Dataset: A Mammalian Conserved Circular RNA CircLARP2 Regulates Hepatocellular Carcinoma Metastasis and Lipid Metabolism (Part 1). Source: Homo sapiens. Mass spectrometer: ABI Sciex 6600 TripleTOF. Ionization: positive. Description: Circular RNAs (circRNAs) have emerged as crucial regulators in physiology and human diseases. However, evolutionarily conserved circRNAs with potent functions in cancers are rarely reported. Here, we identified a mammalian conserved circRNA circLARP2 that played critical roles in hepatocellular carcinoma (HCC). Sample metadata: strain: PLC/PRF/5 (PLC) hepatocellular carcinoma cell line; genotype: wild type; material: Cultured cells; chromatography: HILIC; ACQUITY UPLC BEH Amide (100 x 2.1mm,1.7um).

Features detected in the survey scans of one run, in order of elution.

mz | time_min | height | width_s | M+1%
204.086 | 0.79 | 3.1e6 | 3 | -
298.096 | 0.81 | 1.5e7 | 3 | 9
210.133 | 0.81 | 5.7e6 | 4 | -
256.820 | 0.81 | 1.9e6 | 4 | -
314.778 | 0.81 | 1.7e6 | 5 | -
254.823 | 0.81 | 1.6e6 | 3 | -
244.079 | 0.82 | 1.5e7 | 4 | 8
230.124 | 0.82 | 3.6e6 | 4 | -
285.105 | 0.82 | 1.9e6 | 4 | -
226.044 | 0.83 | 1.1e7 | 4 | 9
265.111 | 0.83 | 9.7e6 | 7 | 14
216.922 | 0.83 | 7.7e6 | 3 | -
232.154 | 0.83 | 7.7e6 | 6 | 11
205.097 | 0.83 | 7.4e6 | 8 | 11
218.138 | 0.83 | 7.0e6 | 6 | 14
232.115 | 0.83 | 7.0e6 | 3 | -
223.141 | 0.83 | 6.1e6 | 4 | -
218.919 | 0.83 | 2.7e6 | 3 | -
246.169 | 0.83 | 2.2e6 | 6 | -
262.090 | 0.83 | 2.1e6 | 4 | -
260.052 | 0.83 | 1.9e6 | 5 | -
226.951 | 0.85 | 1.9e7 | 4 | -
280.091 | 0.85 | 1.5e7 | 4 | 9
210.050 | 0.85 | 1.2e7 | 4 | 16
249.060 | 0.85 | 1.1e7 | 4 | 14
258.109 | 0.85 | 1.1e7 | 8 | 9
312.040 | 0.85 | 6.1e6 | 4 | -
316.211 | 0.85 | 3.6e6 | 7 | 20
206.039 | 0.85 | 3.2e6 | 4 | -
362.925 | 0.85 | 3.1e6 | 4 | -
294.938 | 0.85 | 2.4e6 | 3 | -
357.087 | 0.85 | 2.3e6 | 4 | -
217.106 | 0.85 | 2.2e6 | 12 | -
430.913 | 0.85 | 2.2e6 | 4 | -
379.069 | 0.85 | 2.2e6 | 3 | -
362.019 | 0.85 | 1.9e6 | 3 | -
232.896 | 0.85 | 1.6e6 | 3 | -
221.018 | 0.85 | 1.6e6 | 3 | -
202.086 | 0.86 | 7.5e6 | 6 | -
242.925 | 0.86 | 4.9e6 | 4 | -
219.112 | 0.86 | 4.6e6 | 6 | -
270.977 | 0.86 | 2.5e6 | 4 | -
285.094 | 0.86 | 2.0e6 | 4 | -
289.161 | 0.86 | 1.7e6 | 4 | -
231.120 | 0.86 | 1.6e6 | 4 | -
303.177 | 0.88 | 3.4e6 | 4 | -
389.113 | 0.88 | 2.4e6 | 3 | -
335.105 | 0.88 | 1.7e6 | 7 | -
405.245 | 0.88 | 1.7e6 | 4 | -
271.114 | 0.88 | 1.6e6 | 3 | -
245.135 | 0.88 | 1.6e6 | 3 | -
347.203 | 0.88 | 1.6e6 | 3 | -
599.388 | 0.88 | 1.6e6 | 4 | 41
306.263 | 0.89 | 2.0e7 | 5 | 17
431.094 | 0.89 | 9.4e6 | 6 | 31
367.131 | 0.89 | 7.8e6 | 6 | 16
252.092 | 0.89 | 6.2e6 | 7 | 15
296.065 | 0.89 | 4.8e6 | 6 | -
344.142 | 0.89 | 4.0e6 | 8 | 20
284.219 | 0.89 | 3.1e6 | 6 | -
317.193 | 0.89 | 2.9e6 | 4 | -
259.151 | 0.89 | 2.3e6 | 3 | -
328.245 | 0.89 | 2.3e6 | 4 | -
279.203 | 0.89 | 2.2e6 | 3 | -
350.289 | 0.89 | 2.0e6 | 5 | -
309.126 | 0.89 | 1.7e6 | 6 | -
319.151 | 0.89 | 1.6e6 | 3 | -
269.201 | 0.90 | 4.8e6 | 5 | 16
239.088 | 0.90 | 4.6e6 | 4 | -
200.200 | 0.90 | 3.9e6 | 6 | -
295.177 | 0.90 | 3.4e6 | 5 | -
255.062 | 0.90 | 2.4e6 | 4 | -
273.166 | 0.90 | 1.9e6 | 5 | -
469.050 | 0.92 | 2.2e6 | 4 | -
234.206 | 0.93 | 3.3e6 | 4 | -
430.242 | 0.93 | 3.2e6 | 4 | -
320.279 | 0.93 | 2.7e6 | 5 | -
300.193 | 0.93 | 1.7e6 | 4 | -
334.294 | 0.95 | 2.2e7 | 7 | 21
266.151 | 0.95 | 3.2e6 | 8 | -
378.320 | 0.95 | 2.9e6 | 6 | -
312.250 | 0.97 | 7.2e6 | 6 | 22
356.276 | 0.97 | 5.7e6 | 5 | -
372.250 | 0.97 | 3.3e6 | 4 | -
328.224 | 0.97 | 3.2e6 | 5 | -
228.232 | 0.98 | 1.1e7 | 7 | 16
241.133 | 0.98 | 3.5e6 | 9 | -
272.258 | 0.98 | 2.5e6 | 7 | -
273.090 | 1.00 | 8.6e6 | 6 | 31
250.177 | 1.00 | 2.1e6 | 7 | -
477.379 | 1.01 | 2.4e7 | 6 | 30
211.122 | 1.01 | 1.8e7 | 6 | 15
393.285 | 1.01 | 1.1e7 | 7 | 20
449.347 | 1.01 | 8.0e6 | 6 | 30
421.316 | 1.01 | 7.5e6 | 6 | 20
202.216 | 1.01 | 6.4e6 | 6 | -
463.363 | 1.01 | 5.7e6 | 6 | 37
453.166 | 1.01 | 5.1e6 | 6 | -
228.195 | 1.01 | 4.5e6 | 8 | -
436.316 | 1.02 | 1.8e7 | 7 | 28
